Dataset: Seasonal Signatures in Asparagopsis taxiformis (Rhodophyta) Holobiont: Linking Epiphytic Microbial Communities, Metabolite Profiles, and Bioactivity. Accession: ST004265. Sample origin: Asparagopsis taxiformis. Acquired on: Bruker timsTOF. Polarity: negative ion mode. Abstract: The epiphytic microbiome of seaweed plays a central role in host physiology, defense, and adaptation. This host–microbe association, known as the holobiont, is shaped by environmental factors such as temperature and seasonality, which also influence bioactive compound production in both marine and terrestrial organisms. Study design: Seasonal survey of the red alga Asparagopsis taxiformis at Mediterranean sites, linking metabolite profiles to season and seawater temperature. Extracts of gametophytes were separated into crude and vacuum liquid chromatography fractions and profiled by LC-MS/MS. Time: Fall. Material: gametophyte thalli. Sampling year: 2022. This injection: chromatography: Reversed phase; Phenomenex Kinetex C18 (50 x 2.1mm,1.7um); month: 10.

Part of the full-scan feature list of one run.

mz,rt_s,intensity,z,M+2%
538.8326,28,1.4e4,-,-
540.8307,28,1.4e4,-,-
128.0355,28,1.2e4,-,-
302.8824,28,1.1e4,-,-
264.7371,28,1.1e4,-,-
330.8063,28,1.1e4,-,-
277.0065,28,1.1e4,-,-
200.9731,28,1.1e4,-,-
262.7395,28,1.1e4,-,-
216.7914,28,1.1e4,-,-
300.8840,28,1.1e4,-,-
176.8369,28,1.1e4,-,-
158.8452,28,9.3e3,-,-
256.9351,28,9.0e3,-,-
206.9949,28,8.8e3,-,-
209.0046,28,8.4e3,-,-
286.8570,28,8.0e3,-,-
162.8409,28,7.9e3,-,-
149.0723,28,4.8e3,-,-
250.7395,28,4.1e3,-,-
252.7378,28,3.3e3,-,-
126.9052,30,2.1e6,-,-
333.0198,30,3.4e5,1,102
289.0703,30,2.2e5,1,32
436.9260,30,1.6e5,1,50
392.9761,30,1.4e5,1,26
216.8332,30,1.4e5,-,-
390.9783,30,1.1e5,1,-
160.9222,30,1.1e5,-,-
162.9202,30,9.9e4,-,-
381.0060,30,7.8e4,-,-
228.8136,30,7.8e4,-,-
434.9279,30,7.7e4,-,-
230.8114,30,7.6e4,-,-
163.8967,30,5.1e4,-,-
347.0289,30,4.8e4,-,-
165.8947,30,4.7e4,-,-
349.0261,30,3.2e4,-,-
691.0268,30,3.0e4,-,-
243.0992,30,2.6e4,1,-
220.8787,30,2.4e4,-,-
647.0768,30,2.3e4,-,-
198.8843,30,2.2e4,1,37
244.9237,30,2.2e4,-,-
276.7998,30,2.1e4,-,-
242.9256,30,2.1e4,-,-
152.0389,30,2.0e4,-,-
218.8812,30,2.0e4,-,-
645.0795,30,1.9e4,-,-
124.0075,30,1.9e4,-,-
693.0251,30,1.7e4,-,-
689.0282,30,1.6e4,-,-
196.8862,30,1.6e4,-,-
110.9759,30,1.5e4,-,-
152.9368,30,1.5e4,-,-
211.8833,30,1.5e4,-,-
184.8643,30,1.3e4,-,-
154.9338,30,1.2e4,-,-
103.0039,30,1.0e4,-,-
210.0080,30,1.0e4,-,-
130.8901,30,1.0e4,-,-
324.9287,30,1.0e4,-,-
258.9845,30,9.8e3,-,-
138.0232,30,8.6e3,-,-
148.9046,30,8.3e3,-,-
365.0326,30,8.0e3,-,-
346.0136,30,8.0e3,-,-
340.8963,30,7.7e3,-,-
206.9126,30,7.2e3,-,-
146.9065,30,7.0e3,-,-
204.9129,30,6.6e3,-,-
475.0462,30,6.5e3,-,-
520.9937,30,5.9e3,-,-
204.0002,30,5.9e3,-,-
302.9338,30,5.3e3,-,-
185.0075,30,5.3e3,-,-
496.9497,30,5.0e3,-,-
447.0358,30,5.0e3,-,-
102.9570,30,4.6e3,-,-
113.0232,30,4.6e3,-,-
260.9817,30,4.5e3,-,-
325.1024,30,4.2e3,-,-
342.8944,30,3.9e3,-,-
578.9518,30,3.9e3,-,-
469.0310,30,3.8e3,-,-
370.9955,30,3.8e3,-,-
477.0442,30,3.6e3,-,-
172.8432,32,5.7e5,-,-
170.8452,32,2.9e5,-,-
174.8411,32,2.8e5,-,-
218.8314,32,2.8e5,-,-
220.8295,32,2.2e5,-,-
214.8353,32,7.1e4,-,-
417.0875,32,3.8e4,1,16
128.8933,32,3.7e4,-,-
283.0292,32,3.4e4,1,14
222.9288,32,2.6e4,1,12
134.0474,32,2.3e4,-,-
311.0401,32,2.3e4,1,46
354.9901,32,2.0e4,1,106
507.1941,32,1.8e4,1,-
499.0901,32,1.7e4,-,-
477.0969,32,1.3e4,1,37
242.8340,32,1.2e4,-,-
310.8083,32,1.2e4,-,-
438.9902,32,1.2e4,-,-
364.9409,32,1.1e4,1,-
436.9923,32,1.1e4,-,-
208.9100,32,9.3e3,-,-
414.9467,32,8.8e3,-,-
267.0740,32,8.8e3,-,-
287.1407,32,8.7e3,-,-
244.8318,32,8.3e3,-,-
393.0429,32,8.1e3,-,-
240.8362,32,7.3e3,-,-
412.9490,32,6.7e3,-,-
581.0911,32,6.4e3,-,-
559.0989,32,6.1e3,-,-
499.0017,32,6.0e3,-,-
304.9322,32,5.7e3,-,-
338.8991,32,5.7e3,-,-
518.9960,32,5.5e3,-,-
529.1642,32,5.2e3,-,-
384.8461,32,5.2e3,-,-
322.9885,32,5.0e3,-,-
162.9647,32,4.8e3,-,-
395.0400,32,4.8e3,-,-
323.0234,32,3.9e3,-,-
120.9096,32,3.7e3,-,-
118.9116,32,3.7e3,-,-
386.8437,32,3.2e3,-,-
348.9952,32,2.9e3,-,-
335.0844,34,7.1e4,1,16
343.0377,34,5.6e4,1,34
176.9813,34,4.2e4,1,45
192.9589,34,1.5e4,-,-
318.9934,34,1.3e4,1,58
311.0513,34,1.1e4,-,-
299.0991,34,1.0e4,-,-
236.9086,34,9.8e3,-,-
238.9064,34,9.5e3,-,-
362.9426,34,9.4e3,1,-
206.9824,34,9.0e3,-,-
299.0068,34,8.5e3,-,-
170.9788,34,6.9e3,-,-
134.9706,34,6.4e3,-,-
322.9301,34,6.1e3,-,-
276.9826,34,6.1e3,-,-
321.0687,34,5.5e3,-,-
403.0710,34,5.0e3,-,-
493.0740,34,4.7e3,-,-
485.0510,34,4.6e3,-,-
501.0268,34,4.3e3,-,-
320.9326,34,4.3e3,-,-
194.9563,34,4.0e3,-,-
278.9803,34,3.9e3,-,-
180.9181,34,3.7e3,-,-
269.0134,34,3.6e3,-,-
411.0830,34,3.5e3,-,-
441.0183,34,3.2e3,-,-
350.9241,34,2.8e3,-,-
351.0614,34,2.7e3,-,-
201.0258,35,4.6e5,1,13
187.0101,35,4.1e4,1,14
159.0151,35,3.2e4,1,16
359.0153,35,2.8e4,1,19
157.0359,35,2.3e4,-,-
143.0202,35,1.7e4,1,17
301.0269,35,1.6e4,1,35
329.0220,35,1.1e4,1,37
241.0182,35,5.0e3,-,-
158.0372,35,4.9e3,-,-
159.0331,35,4.0e3,-,-
275.0754,35,3.3e3,-,-
378.9199,35,3.2e3,-,-
217.0035,37,1.7e5,1,2
202.9878,37,1.6e4,-,-
317.0046,37,8.3e3,1,-
374.9928,37,5.3e3,-,-
220.9965,37,4.5e3,-,-
287.0113,37,4.1e3,-,-
144.9995,37,3.9e3,-,-
115.0251,37,3.6e3,-,-
117.0044,37,3.1e3,-,-
174.9926,39,2.7e4,1,-
173.0134,39,5.5e3,-,-
132.9823,39,3.1e3,-,-
160.9772,39,3.0e3,-,-
142.9173,43,3.9e3,-,-
140.9194,44,3.6e3,-,-
168.9467,47,2.9e3,-,-
141.0172,134,5.7e3,-,-
156.9434,241,2.9e3,-,-
420.1878,257,3.2e3,-,-
194.9062,268,4.0e3,-,-
222.9153,284,6.4e3,-,-
242.1765,287,4.5e3,-,-
288.8875,290,3.9e3,-,-
181.1349,302,3.0e3,-,-
221.0674,315,4.0e3,-,-
